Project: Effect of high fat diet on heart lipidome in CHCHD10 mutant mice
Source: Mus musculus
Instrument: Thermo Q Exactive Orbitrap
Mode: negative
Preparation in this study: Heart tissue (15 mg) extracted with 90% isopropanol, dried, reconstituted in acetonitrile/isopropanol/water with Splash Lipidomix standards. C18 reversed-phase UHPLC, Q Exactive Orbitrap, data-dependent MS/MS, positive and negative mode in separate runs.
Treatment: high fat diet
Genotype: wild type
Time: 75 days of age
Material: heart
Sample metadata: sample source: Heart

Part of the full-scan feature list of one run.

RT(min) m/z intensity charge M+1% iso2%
15.47 812.5483 2.7e5 - - -
15.47 926.5919 1.7e5 1 51 -
15.47 898.5560 1.4e5 - - -
15.47 1575.0687 8.7e4 1 104 -
15.47 1595.0505 8.1e4 - - -
15.47 880.5372 7.0e4 - - -
15.49 1527.0631 3.2e5 1 86 38
15.49 686.4770 1.9e5 1 36 -
15.49 1597.0543 7.5e4 - - -
15.51 909.5503 1.2e5 - - -
15.51 944.5641 8.9e4 1 56 -
15.51 949.4650 8.2e4 - - -
15.51 943.4467 7.8e4 - - -
15.51 759.5660 7.5e4 - - -
15.51 837.5272 5.4e4 - - -
15.51 805.4614 5.3e4 - - -
15.51 869.5356 4.8e4 - - -
15.53 875.4601 1.4e5 1 47 -
15.53 843.4806 1.2e5 1 43 -
15.53 898.4661 1.0e5 - - -
15.53 844.4212 8.6e4 1 76 -
15.53 897.4535 5.6e4 - - -
15.55 830.4808 4.5e5 1 50 14
15.55 881.4779 3.1e5 1 50 15
15.55 803.4614 1.7e5 - - -
15.55 1492.0114 1.2e5 1 88 68
15.55 829.4640 1.2e5 - - -
15.55 780.5510 7.4e4 1 51 -
15.55 1514.9989 6.7e4 - - -
15.55 786.4717 6.5e4 - - -
15.55 848.5422 6.2e4 - - -
15.55 1530.0733 5.5e4 - - -
15.55 929.5320 5.4e4 - - -
15.57 886.4317 7.3e4 1 74 54
15.57 950.4693 5.3e4 - - -
15.59 718.4820 5.2e5 1 33 9
15.59 831.5470 9.6e4 - - -
15.59 719.4626 7.7e4 1 57 -
15.59 1068.6690 7.4e4 1 69 -
15.59 865.4611 6.3e4 1 65 -
15.59 876.5402 5.9e4 1 65 -
15.61 792.5190 1.9e5 1 50 13
15.61 839.5032 1.5e5 1 48 -
15.61 939.5253 1.1e5 - - -
15.61 1165.6895 1.1e5 1 74 39
15.61 953.5397 8.7e4 1 47 -
15.61 907.4931 5.3e4 - - -
15.61 871.4466 4.9e4 1 60 -
15.63 832.5491 1.4e5 1 36 -
15.63 969.5649 1.4e5 1 53 -
15.63 910.5591 7.7e4 - - -
15.65 838.5610 2.1e5 1 44 -
15.65 1264.7164 1.7e5 1 67 27
15.65 939.4886 1.3e5 2 124 -
15.65 1263.7171 1.2e5 - - -
15.65 748.4907 7.8e4 - - -
15.65 880.5102 7.1e4 1 65 -
15.67 634.8811 1.2e5 1 40 35
15.67 940.4932 7.0e4 2 68 -
15.67 749.4946 6.6e4 - - -
15.69 602.8915 6.0e4 1 57 -
15.69 971.5743 5.2e4 - - -
15.71 1247.7240 5.8e5 1 66 21
15.71 808.5143 3.3e5 1 49 -
15.71 898.4847 2.7e5 1 45 19
15.71 602.4825 1.6e5 1 51 -
15.71 860.5817 1.3e5 1 48 -
15.71 1315.7120 9.8e4 1 81 30
15.71 966.4681 8.2e4 - - -
15.71 949.4423 5.4e4 - - -
15.73 820.4674 1.0e5 - - -
15.73 811.4994 9.7e4 - - -
15.73 905.4810 8.5e4 - - -
15.73 910.4384 7.0e4 - - -
15.73 780.4800 6.5e4 - - -
15.73 265.1476 6.2e4 - - -
15.73 965.4877 5.9e4 2 113 -
15.73 822.4646 5.5e4 1 31 -
15.73 340.2028 4.9e4 - - -
15.75 847.4865 3.4e5 1 52 17
15.75 892.4660 1.5e5 1 45 54
15.75 1517.0552 1.2e5 1 116 76
15.75 1539.0362 1.1e5 1 88 58
15.75 248.9217 9.3e4 - - -
15.75 846.4705 8.5e4 - - -
15.75 914.4583 7.5e4 - - -
15.75 1530.0731 7.0e4 1 86 61
15.75 925.5389 5.9e4 1 57 -
15.75 784.5491 5.8e4 - - -
15.75 874.5028 5.4e4 - - -
15.77 231.9315 3.3e5 - - -
15.77 843.5104 3.2e5 1 51 -
15.77 821.5293 2.8e5 1 60 -
15.77 837.4923 1.6e5 - - -
15.77 860.4945 1.5e5 1 40 -
15.77 1508.0898 1.3e5 1 69 61
15.77 825.5048 1.3e5 - - -
15.77 791.4984 1.2e5 - - -
15.77 851.5186 8.8e4 - - -
15.77 915.4717 8.7e4 - - -
15.77 326.1874 8.2e4 - - -
15.77 1526.0222 6.9e4 1 120 -
15.77 1535.1044 6.2e4 1 74 -
15.77 882.4671 6.0e4 - - -
15.77 855.4674 4.8e4 - - -
15.79 838.5203 3.4e5 1 46 -
15.79 902.5920 3.1e5 1 52 21
15.79 933.5016 8.1e4 - - -
15.79 960.4528 7.4e4 1 72 66
15.79 362.8750 6.1e4 - - -
15.79 688.4582 5.8e4 - - -
15.79 906.4855 5.7e4 - - -
15.79 1528.0786 5.0e4 1 147 -
15.79 1552.0521 4.9e4 1 77 -
15.80 774.5078 3.5e5 - - -
15.80 873.4997 1.0e5 - - -
15.80 911.4980 8.4e4 - - -
15.80 821.4724 6.1e4 - - -
15.82 795.5587 2.3e5 1 46 -
15.82 859.4851 7.4e4 - - -
15.82 1585.1178 5.5e4 - - -
15.82 846.5558 5.0e4 - - -
15.84 1221.7467 3.6e5 1 59 24
15.84 893.5668 3.3e5 - - -
15.84 768.5395 1.7e5 1 28 21
15.84 856.5084 1.5e5 1 72 93
15.84 1012.5496 1.3e5 1 59 -
15.84 961.5516 8.7e4 - - -
15.84 929.5499 5.4e4 - - -
15.84 810.5652 4.9e4 - - -
15.86 944.5637 4.8e5 1 62 16
15.86 834.5296 3.1e5 - - -
15.86 778.5692 2.7e5 1 51 19
15.86 924.5599 1.6e5 1 50 -
15.86 866.5476 1.5e5 - - -
15.86 960.5366 7.6e4 - - -
15.86 958.0127 7.3e4 - - -
15.86 1006.5351 5.9e4 - - -
15.86 1594.0854 5.8e4 - - -
15.88 736.4929 5.2e5 1 49 -
15.88 1002.5489 2.8e5 1 48 -
15.88 559.4731 1.9e5 1 43 -
15.88 1054.5230 1.1e5 - - -
15.88 766.5393 8.0e4 - - -
15.88 766.5026 7.1e4 1 63 -
15.88 1582.0934 6.9e4 1 69 -
15.88 925.5042 6.0e4 - - -
15.88 732.5637 5.5e4 - - -
15.88 1273.7406 4.9e4 - - -
15.88 807.5384 4.8e4 - - -
15.88 608.2460 4.8e4 - - -
15.90 986.5355 4.9e5 1 50 25
15.90 1559.1015 2.1e5 - - -
15.90 797.5346 2.0e5 1 52 -
15.90 1049.5102 1.1e5 - - -
15.90 1561.1076 1.1e5 - - -
15.90 1568.0641 1.1e5 1 85 -
15.90 1048.5049 9.7e4 - - -
15.90 811.5331 7.5e4 - - -
15.90 619.4349 7.3e4 - - -
15.90 789.5792 6.8e4 - - -
15.90 695.9952 6.7e4 - - -
15.90 836.5364 5.7e4 - - -
15.92 935.5337 4.2e5 1 49 29
15.92 1207.7588 3.3e5 - - -
15.92 908.5201 1.7e5 1 60 56
15.92 970.5201 9.7e4 - - -
15.92 1595.0901 6.7e4 - - -
15.94 998.4908 1.6e5 1 59 -
15.94 221.1543 1.1e5 - - -
15.96 902.5309 4.2e5 1 58 26
15.96 945.0045 9.9e4 - - -
15.96 650.9489 9.8e4 - - -
15.96 806.5357 9.1e4 - - -
15.96 894.5883 8.7e4 - - -
15.98 1466.9715 1.7e5 - - -
15.98 1037.4943 1.4e5 - - -
15.98 1055.5387 1.3e5 - - -
15.98 834.5656 1.1e5 - - -
16.00 212.6427 5.1e5 - - -
16.00 981.5232 2.8e5 - - -
16.00 212.8936 2.1e5 - - -
16.00 1560.1050 1.9e5 - - -
16.00 849.9033 1.6e5 1 65 -
16.00 1366.9772 1.6e5 - - -
16.00 796.5142 1.4e5 - - -
16.00 835.5689 1.3e5 - - -
16.00 720.4972 6.4e4 - - -
16.02 847.5335 3.1e5 1 80 16
16.02 692.0004 2.9e5 - - -
16.02 964.5412 1.8e5 1 68 -
16.02 849.9240 1.2e5 - - -
16.02 950.5806 1.1e5 - - -
16.04 733.5038 2.0e5 - - -
16.04 212.5198 1.2e5 - - -
16.06 980.5175 4.2e5 - - -
16.06 760.4929 3.8e5 1 53 -
16.06 934.5227 3.8e5 - - -
16.06 894.5499 3.3e5 - - -
16.06 747.4963 2.2e5 - - -
